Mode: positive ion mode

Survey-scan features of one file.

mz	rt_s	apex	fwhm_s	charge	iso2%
585.495	954	8.4e0	4	-	-
656.631	954	2.4e1	9	-	-
523.511	954	1.9e1	6	-	-
110.023	954	1.8e1	18	-	-
590.573	955	4.9e1	4	-	-
141.000	955	4.3e1	5	-	-
520.497	955	3.4e1	12	-	-
522.515	955	3.2e1	9	-	-
621.614	955	3.2e1	4	-	-
551.539	955	3.0e1	5	-	-
496.501	955	2.8e1	3	-	-
634.631	955	4.7e1	4	-	-
618.605	955	4.2e1	4	-	-
676.681	955	3.6e1	4	-	-
570.593	955	3.3e1	3	-	-
704.706	955	2.1e1	3	-	-
576.560	956	5.0e1	43	-	-
610.637	956	3.9e1	5	-	-
622.631	956	4.7e1	12	-	-
666.678	956	3.1e1	5	-	-
675.664	956	1.8e1	5	-	-
285.304	957	5.5e1	4	-	-
567.583	957	2.9e1	4	-	-
692.704	957	2.6e1	5	-	-
572.530	957	2.5e1	5	-	-
145.976	957	1.9e1	3	-	-
712.660	957	1.4e1	4	-	-
702.557	957	8.1e0	3	-	-
607.608	957	4.4e1	7	-	-
534.498	957	2.7e1	5	-	-
702.696	957	2.2e1	6	-	-
284.926	957	2.2e1	3	-	-
686.674	957	2.0e1	5	-	-
596.619	958	4.2e1	10	1	-
610.627	958	4.0e1	4	-	-
660.639	958	3.4e1	5	-	-
674.664	958	3.0e1	14	-	-
508.503	958	2.9e1	5	-	-
245.893	958	1.8e1	5	-	-
717.697	958	1.2e1	4	-	-
149.030	958	1.0e1	6	-	-
646.629	958	3.6e1	4	-	-
498.511	958	2.4e1	11	-	-
562.543	959	4.2e1	2	-	-
560.528	959	3.3e1	22	-	-
652.671	959	3.3e1	7	-	-
649.664	959	3.0e1	4	-	-
406.341	959	2.9e1	3	-	-
611.639	959	2.6e1	5	-	-
561.514	959	2.4e1	3	-	-
589.558	959	2.4e1	4	-	-
665.684	959	2.3e1	2	-	-
496.491	959	2.2e1	5	-	-
142.996	959	2.0e1	7	-	-
592.583	959	5.3e1	5	-	-
550.537	959	5.2e1	4	-	-
590.570	959	4.8e1	17	-	-
512.529	959	3.3e1	15	-	-
683.621	959	1.2e1	4	-	-
721.647	959	1.2e1	5	-	-
576.555	960	4.6e1	3	-	-
630.609	960	3.9e1	21	-	-
602.577	960	3.5e1	5	-	-
673.650	960	2.1e1	3	-	-
691.683	960	1.7e1	7	-	-
545.497	960	1.7e1	4	-	-
136.029	960	1.4e1	15	-	-
675.677	960	2.2e1	5	-	-
597.643	960	2.1e1	4	-	-
645.621	960	1.9e1	3	-	-
927.247	960	1.9e1	6	-	-
504.457	960	1.6e1	7	-	-
667.701	960	1.4e1	6	-	-
100.968	960	1.3e1	3	-	-
608.615	961	5.2e1	7	-	-
293.294	961	4.1e1	3	-	-
223.995	961	2.7e1	10	-	-
492.461	961	1.6e1	5	-	-
495.484	961	1.2e1	6	-	-
524.528	961	4.7e1	2	-	-
140.999	961	3.4e1	4	-	-
102.133	961	3.2e1	5	-	-
608.626	962	5.1e1	16	-	-
619.600	962	3.7e1	4	-	-
644.606	962	3.5e1	4	-	-
553.553	962	3.1e1	4	-	-
584.608	962	2.9e1	5	-	-
677.665	962	2.0e1	6	-	-
712.684	962	2.0e1	5	-	-
102.090	962	1.5e1	4	-	-
182.975	962	3.9e1	5	-	-
534.518	962	3.0e1	8	-	-
496.481	962	2.8e1	2	-	-
142.992	962	9.6e0	7	-	-
493.474	962	9.1e0	5	-	-
634.639	963	4.7e1	11	-	-
632.621	963	4.5e1	2	-	-
510.522	963	3.3e1	3	-	-
678.701	963	3.1e1	7	-	-
549.522	963	2.4e1	3	-	-
